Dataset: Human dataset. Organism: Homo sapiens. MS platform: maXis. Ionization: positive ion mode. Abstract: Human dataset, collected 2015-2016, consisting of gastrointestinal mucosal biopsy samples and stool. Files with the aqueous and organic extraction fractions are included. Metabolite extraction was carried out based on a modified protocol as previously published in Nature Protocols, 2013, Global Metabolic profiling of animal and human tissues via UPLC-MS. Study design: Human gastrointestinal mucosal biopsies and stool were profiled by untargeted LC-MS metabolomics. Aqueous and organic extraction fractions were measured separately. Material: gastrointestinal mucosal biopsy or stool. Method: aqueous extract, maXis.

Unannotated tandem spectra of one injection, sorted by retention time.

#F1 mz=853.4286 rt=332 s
110.070=40
120.080=70
129.101=100
130.062=45
136.075=93
143.117=59
155.081=69
159.088=36
169.096=36
171.110=51
173.131=55
183.146=41
186.122=54
187.141=30
189.086=35
201.122=44
213.086=46
216.098=54
231.096=31
255.146=31
318.166=33
765.377=28

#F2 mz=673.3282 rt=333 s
103.052=30
110.072=48
120.081=100
129.102=77
136.079=54
166.063=38
173.128=27
181.108=53
183.152=30
192.075=31
199.106=28
201.122=53
209.102=97
213.089=28
230.146=31
242.149=37
244.159=30
280.141=36
282.169=44
285.161=31
300.146=48
355.688=31

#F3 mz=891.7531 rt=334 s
110.070=46
120.079=32
127.098=26
129.102=89
136.074=100
141.100=27
143.080=32
143.117=32
155.081=28
159.092=58
169.093=33
181.095=41
187.145=26
194.096=26
201.122=30
209.091=34
230.075=28
230.148=28
423.225=27
603.833=34
877.936=29
878.439=27

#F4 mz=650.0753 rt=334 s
102.053=37
110.070=100
120.079=85
129.102=94
136.073=98
171.112=32
181.100=35
185.091=32
185.126=36
186.089=27
187.106=53
209.099=42
213.089=44
244.128=30
258.108=31
262.173=27
269.124=30
337.198=46
382.213=29
460.276=27
470.263=32
622.291=45

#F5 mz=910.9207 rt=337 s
120.079=18
129.102=30
130.063=12
136.075=29
159.092=16
172.058=23
185.094=12
241.083=16
250.119=16
259.092=68
301.102=72
430.143=100
431.148=19
515.234=15
525.213=13
543.227=54
544.232=20
614.264=51
615.267=32
685.304=33
686.308=13
811.315=14

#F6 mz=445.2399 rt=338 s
74.060=4
110.070=4
152.056=7
159.014=4
182.945=4
190.107=4
194.950=4
227.121=4
237.117=4
239.812=4
243.015=4
261.114=4
277.096=4
296.856=4
297.166=7
315.177=5
323.037=4
369.232=5
387.233=38
387.323=4
388.234=20
445.238=100

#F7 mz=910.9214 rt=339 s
120.080=42
129.102=76
136.076=100
155.081=32
159.091=42
167.081=24
172.061=26
181.094=29
183.148=25
186.124=25
201.120=32
213.086=27
243.144=28
259.092=34
270.145=24
301.099=43
412.183=28
430.145=60
431.148=29
543.226=47
614.267=41
685.304=40

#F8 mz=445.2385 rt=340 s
121.102=7
131.926=6
132.049=7
140.082=6
152.062=6
184.071=6
185.057=6
215.112=8
227.126=7
232.930=7
245.049=7
248.107=6
268.023=7
297.175=8
305.091=7
311.159=7
320.033=8
387.234=30
388.235=19
399.237=7
420.910=7
445.240=100

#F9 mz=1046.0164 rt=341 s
120.079=26
129.102=30
136.075=30
171.114=31
193.098=17
199.107=30
213.124=24
218.111=17
245.126=19
248.157=55
258.103=22
275.103=22
282.140=22
411.195=17
446.260=60
446.324=17
447.263=25
591.248=18
593.327=21
680.352=39
792.488=18
1046.015=100

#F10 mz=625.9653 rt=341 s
110.069=5
455.982=4
476.991=4
477.984=9
478.989=4
540.003=6
541.007=16
559.016=5
622.025=23
623.030=100
624.031=34

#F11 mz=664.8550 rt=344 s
110.070=9
120.082=15
129.102=34
156.077=9
173.125=12
187.105=9
199.183=10
207.150=9
213.096=8
243.140=8
268.160=8
288.137=9
328.138=9
330.143=10
358.179=8
425.276=8
602.019=9
603.032=8
619.158=9
622.026=100
623.023=10
629.351=9

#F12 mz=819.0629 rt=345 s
110.071=20
120.080=29
129.102=18
136.075=12
171.113=30
199.107=40
200.111=10
203.100=12
209.103=15
221.112=22
266.122=12
282.144=18
300.155=24
318.165=100
319.167=33
337.164=9
337.197=21
365.192=17
366.192=9
436.230=25
465.233=10
622.293=11

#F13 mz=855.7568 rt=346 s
110.069=46
120.081=100
129.101=94
132.078=24
136.075=50
141.098=22
155.080=39
159.092=66
173.090=25
187.073=21
195.111=21
201.123=28
213.087=44
226.122=29
229.120=37
231.101=28
261.155=25
270.141=40
358.130=28
525.265=23
601.676=21
855.746=28

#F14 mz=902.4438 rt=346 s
120.079=58
129.101=100
141.099=39
159.089=39
167.082=43
185.090=39
195.117=41
197.127=33
201.084=36
201.121=34
215.141=33
235.111=35
240.097=40
242.114=81
242.184=33
243.114=33
341.182=97
355.151=32
407.193=71
470.222=37
541.261=74
612.291=32

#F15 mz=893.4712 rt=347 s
110.071=53
120.080=94
129.102=89
136.075=88
183.150=39
199.180=54
209.088=36
216.095=43
221.129=41
226.118=58
226.152=51
227.177=74
265.122=37
315.166=61
326.241=100
372.188=38
443.260=45
475.301=36
489.297=42
600.310=46
643.355=70
643.862=38

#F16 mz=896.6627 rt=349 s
120.081=100
129.102=90
136.075=53
155.080=21
157.062=27
169.099=23
183.150=27
189.089=21
209.091=33
215.135=23
226.119=50
226.152=30
240.134=38
268.129=26
315.164=54
443.256=32
496.238=24
600.295=27
643.353=48
643.863=28
644.356=35
865.405=22

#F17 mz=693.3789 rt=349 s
104.050=25
110.070=57
119.046=25
120.080=59
129.102=100
136.075=63
171.112=23
173.127=38
201.122=20
211.144=21
213.088=47
219.131=35
226.117=34
232.110=28
240.130=28
249.096=19
267.108=35
315.160=30
467.219=28
540.001=24
596.265=43
602.021=34

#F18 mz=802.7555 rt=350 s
110.069=69
120.079=64
129.066=35
129.101=100
130.104=38
132.079=46
136.075=91
159.091=75
167.115=37
181.061=52
185.165=45
187.140=34
240.095=36
240.138=35
242.145=47
244.083=35
244.127=33
245.076=54
252.138=36
286.134=41
389.222=38
509.321=36

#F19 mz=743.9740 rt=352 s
110.071=36
120.081=100
129.102=61
136.075=34
143.117=17
148.061=13
155.086=11
159.089=14
186.125=26
187.070=15
187.109=14
215.136=12
217.134=25
219.148=16
225.094=13
227.102=12
240.135=12
245.126=16
276.171=13
315.165=16
537.250=16
715.849=12

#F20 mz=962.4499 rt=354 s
110.072=43
120.079=90
129.101=100
133.060=25
136.076=55
138.055=46
148.066=31
159.094=59
171.111=31
201.126=51
204.085=31
214.117=28
244.126=28
246.131=28
261.160=33
288.134=29
295.140=27
410.168=29
581.305=25
603.330=26
638.855=26
844.436=25

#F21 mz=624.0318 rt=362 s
477.989=4
540.005=11
622.029=100

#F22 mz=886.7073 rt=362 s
120.080=43
129.103=36
130.105=12
136.074=54
159.092=29
171.147=15
185.090=13
186.124=13
199.181=44
201.123=19
213.086=17
213.160=18
226.153=17
227.175=100
228.134=12
268.133=12
284.123=12
326.243=40
340.198=12
471.328=19
472.331=13
578.310=12

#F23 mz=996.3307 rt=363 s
120.080=66
129.101=100
136.075=15
142.087=18
148.060=25
159.091=22
171.111=26
181.096=30
186.087=21
199.111=16
201.124=26
212.101=23
226.115=16
229.114=18
256.128=19
261.143=22
263.103=14
267.148=26
295.141=22
410.167=22
436.221=16
535.286=27

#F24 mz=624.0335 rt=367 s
477.988=5
540.005=11
622.029=100

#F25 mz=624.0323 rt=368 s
477.988=4
540.006=13
622.029=100

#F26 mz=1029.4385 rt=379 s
110.072=16
120.080=100
129.102=21
153.102=17
159.092=26
191.117=13
201.105=31
213.085=15
217.082=21
221.127=13
229.099=40
230.110=24
270.107=15
271.103=15
272.105=16
341.145=38
358.169=14
376.169=41
489.252=19
898.460=17
971.997=14
972.496=15

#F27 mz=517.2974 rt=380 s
136.065=4
144.060=3
152.053=4
155.081=4
182.006=3
198.998=4
199.152=3
208.081=3
230.911=4
268.163=4
277.080=4
294.144=4
341.234=5
385.913=3
387.235=3
402.289=5
409.786=3
441.280=6
453.316=4
459.290=35
460.295=10
517.298=100

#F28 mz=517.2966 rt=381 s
143.119=4
185.019=5
230.905=6
277.988=4
287.928=4
294.093=5
297.840=4
307.084=5
323.225=7
341.236=8
351.174=5
365.848=5
386.194=5
387.227=6
431.881=4
459.292=26
460.300=8
462.255=4
471.779=4
487.261=5
515.314=5
517.297=100

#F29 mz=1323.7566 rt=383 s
120.080=25
129.102=100
187.106=29
201.125=17
202.081=16
215.101=17
215.135=18
217.079=14
228.172=29
233.164=28
243.131=24
244.095=28
261.159=32
301.148=15
342.199=14
356.229=36
357.174=25
398.239=21
462.127=13
604.291=15
731.400=16
844.943=16

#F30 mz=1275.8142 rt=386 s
101.073=16
120.080=33
129.102=100
130.051=9
147.074=13
203.105=10
230.148=16
234.108=11
242.147=9
257.196=18
276.133=12
341.185=9
375.207=10
411.266=9
469.339=10
475.287=12
487.288=12
596.370=9
603.382=10
760.424=11
860.131=10
860.794=12

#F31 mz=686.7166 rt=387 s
110.074=15
112.087=15
120.081=50
129.102=100
130.106=29
132.078=20
136.075=44
155.113=15
159.090=22
175.118=15
179.092=16
185.057=17
197.126=15
200.100=17
231.118=16
241.082=23
256.162=15
268.225=16
373.165=15
457.251=16
469.273=15
637.354=16

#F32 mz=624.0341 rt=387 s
477.989=5
540.005=12
558.015=4
622.030=100

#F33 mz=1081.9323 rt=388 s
110.070=31
120.079=90
129.102=100
130.064=65
136.075=50
143.119=36
159.091=35
183.148=34
186.119=32
187.110=32
201.126=29
213.087=37
226.117=38
228.168=30
233.163=42
240.132=50
244.091=37
251.149=29
258.106=35
316.185=29
317.190=31
323.170=29

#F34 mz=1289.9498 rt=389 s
101.069=14
110.068=26
120.078=44
129.100=100
136.073=37
159.088=17
189.122=18
201.118=19
215.098=15
219.109=18
226.114=24
228.167=18
229.112=20
231.121=19
284.119=56
356.225=24
369.208=22
390.197=16
412.214=14
577.152=16
581.289=17
684.854=21

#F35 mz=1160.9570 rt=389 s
110.071=22
120.078=61
121.082=21
129.100=100
136.073=27
141.100=22
155.114=15
159.089=24
167.112=15
171.112=20
201.119=19
215.099=22
231.091=19
233.160=25
235.105=17
244.089=18
244.124=16
249.120=16
656.577=17
657.083=19
684.863=21
731.389=19

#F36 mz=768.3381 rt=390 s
102.054=23
110.070=35
120.078=47
129.101=100
130.064=11
136.073=63
143.116=15
159.089=15
173.125=11
183.147=22
186.121=11
201.079=13
201.120=17
215.137=21
216.095=11
217.131=12
227.100=12
229.117=15
231.098=15
240.132=17
267.104=11
280.120=11

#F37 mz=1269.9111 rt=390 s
110.071=47
120.079=76
121.080=30
129.100=74
136.075=100
181.058=30
185.089=35
199.068=31
201.119=40
219.109=39
225.123=34
226.116=45
227.101=30
240.130=32
284.120=64
306.107=29
356.143=47
361.199=31
388.156=31
581.281=31
768.406=27
806.416=29

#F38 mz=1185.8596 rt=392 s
110.071=19
120.080=94
129.101=100
136.075=48
201.121=28
215.047=25
216.097=24
244.091=19
259.107=22
284.122=40
317.144=19
356.144=24
630.419=22
684.868=21
716.940=25
823.504=19
824.010=35
889.024=21
889.531=34
996.566=19
1047.107=22
1048.098=35

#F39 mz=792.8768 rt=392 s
102.057=23
120.083=100
129.105=70
136.078=18
157.099=22
187.075=17
187.148=19
188.105=15
197.130=20
201.127=24
205.104=21
213.091=18
215.142=17
216.101=20
233.063=13
240.139=13
259.111=15
286.145=17
356.150=18
716.453=18
716.958=14
773.500=13

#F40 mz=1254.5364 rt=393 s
110.075=30
120.083=100
129.104=81
136.077=56
173.132=23
183.154=28
189.125=31
191.121=30
201.126=25
226.121=31
266.165=19
284.128=54
581.291=24
631.834=21
656.607=28
656.861=23
684.622=26
684.876=19
685.372=19
730.656=21
730.907=39
912.834=23

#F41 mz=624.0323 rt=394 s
540.005=11
622.029=100

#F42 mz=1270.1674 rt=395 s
110.071=50
120.080=77
129.102=81
130.104=24
136.075=78
157.096=22
183.147=40
226.118=45
237.130=28
240.099=33
284.123=100
302.204=25
341.254=25
397.199=29
631.819=22
656.333=28
656.367=22
656.589=37
684.854=51
685.105=32
731.134=27
731.400=24

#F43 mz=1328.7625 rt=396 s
110.071=21
120.081=100
129.101=44
136.076=43
143.119=18
167.081=24
185.089=19
189.123=37
201.123=23
213.156=22
226.119=26
266.163=17
284.123=57
302.208=17
324.127=22
338.687=16
363.166=18
684.602=16
684.860=28
730.888=20
875.112=17
912.462=16

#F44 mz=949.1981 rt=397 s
102.057=18
120.083=100
129.104=68
136.078=19
173.132=16
187.074=22
198.089=15
201.127=16
205.102=15
216.102=35
233.062=16
240.140=17
242.154=20
259.110=23
260.147=22
286.143=18
356.151=17
477.259=16
716.458=25
772.997=15
823.526=20
824.036=21

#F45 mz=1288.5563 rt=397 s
110.073=30
120.083=96
129.105=100
136.078=70
143.121=36
185.135=21
189.126=24
226.158=25
240.105=27
242.155=20
277.123=21
284.129=46
656.606=21
656.855=21
684.879=20
823.524=20
824.030=21
824.523=21
874.804=26
912.486=21
1047.617=20
1048.120=20

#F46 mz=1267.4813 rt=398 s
101.072=22
110.072=47
120.083=100
129.104=68
136.078=57
143.122=25
189.126=38
191.121=24
201.127=27
219.122=20
226.086=20
226.158=21
266.169=21
284.130=45
324.135=19
684.632=23
685.121=35
713.147=20
731.162=22
785.668=23
842.128=28
974.217=19

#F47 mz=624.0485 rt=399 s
478.002=5
540.020=12
622.047=100

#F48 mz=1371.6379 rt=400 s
120.083=64
129.105=100
136.079=41
143.121=30
159.096=38
169.103=29
183.154=22
189.126=22
191.123=29
201.127=28
213.091=32
226.124=23
226.162=25
284.132=49
324.139=35
418.219=22
656.355=22
684.878=20
685.132=25
685.375=31
730.911=32
812.786=24

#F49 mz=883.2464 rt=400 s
102.058=16
120.084=100
129.106=77
157.101=19
159.082=23
186.128=14
187.077=22
201.129=15
205.108=15
215.146=18
216.104=38
227.107=17
233.102=17
242.156=15
259.114=21
286.147=20
356.157=22
716.462=27
716.965=23
717.467=14
823.533=24
824.035=20

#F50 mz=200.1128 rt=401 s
47.026=7
104.052=7
106.067=21
107.075=17
108.048=21
108.099=6
109.056=100
110.058=22
116.057=7
120.013=7
131.071=6
142.070=7
149.034=7
156.092=6
158.005=7
166.079=11
167.075=9
168.086=6
168.986=7
183.090=7
185.088=21
200.112=48

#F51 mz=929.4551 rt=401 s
110.075=41
120.084=60
129.105=100
130.069=44
132.083=18
136.080=85
159.097=66
167.087=19
173.133=23
183.156=23
185.097=27
201.126=20
213.094=34
250.128=20
260.148=18
270.189=19
300.128=18
312.164=26
500.252=26
812.457=24
812.794=21
813.464=19

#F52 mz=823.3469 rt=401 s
110.074=65
120.084=34
129.106=100
130.068=37
136.080=75
157.102=16
159.096=59
167.089=17
169.102=18
183.154=35
185.097=20
195.083=15
197.133=17
201.094=19
201.129=17
215.147=15
226.123=19
226.162=16
260.149=15
312.164=20
385.217=15
813.134=16

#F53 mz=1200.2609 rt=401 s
110.075=30
115.092=20
120.085=100
121.087=22
129.105=91
130.071=22
136.080=28
141.108=24
157.137=20
159.097=39
183.156=33
189.129=27
198.129=19
226.160=21
243.116=20
284.133=37
288.145=21
397.219=19
631.852=27
632.346=22
649.613=25
912.833=19

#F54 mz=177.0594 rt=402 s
121.032=34
122.035=5
149.028=100
150.031=14

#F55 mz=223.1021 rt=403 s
121.032=11
149.028=100
150.031=11

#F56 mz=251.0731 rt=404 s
111.997=19
121.027=13
130.009=17
144.005=10
144.999=10
149.022=100
149.993=11
152.002=10
156.992=10
158.005=11
160.988=10
164.977=10
177.057=10
181.011=22
193.990=35
196.054=10
204.012=10
220.953=14
224.006=11
225.042=13
238.967=14
243.051=13

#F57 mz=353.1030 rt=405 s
93.985=13
102.990=13
111.997=10
130.004=20
139.011=13
149.018=47
167.991=6
172.002=11
176.995=31
186.001=55
189.014=13
195.006=100
196.006=9
197.004=9
204.010=71
207.024=15
209.020=17
214.029=9
223.036=25
225.034=6
251.014=20
269.023=12

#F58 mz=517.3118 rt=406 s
95.082=10
119.084=12
130.084=17
136.056=15
144.097=17
189.016=17
207.022=13
213.032=12
217.182=9
225.034=19
233.004=20
243.047=14
245.069=11
251.012=10
253.208=12
269.024=37
297.011=18
315.020=34
333.033=18
337.227=22
396.289=10
517.316=100

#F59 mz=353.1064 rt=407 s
121.001=5
130.004=8
132.097=5
133.063=6
139.012=17
149.020=18
167.993=7
176.999=11
186.004=24
189.014=4
195.008=100
196.004=5
197.006=4
204.014=20
207.027=10
214.032=10
222.985=5
223.045=7
232.046=10
233.009=7
251.016=6
256.927=5

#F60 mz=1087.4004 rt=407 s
102.053=20
110.068=24
120.079=100
129.100=64
136.072=31
201.118=30
216.093=21
221.124=16
227.099=17
242.143=20
259.104=26
292.124=16
346.131=16
364.142=23
716.434=32
716.930=17
823.493=19
823.992=29
889.005=24
889.511=38
940.029=23
1047.576=22
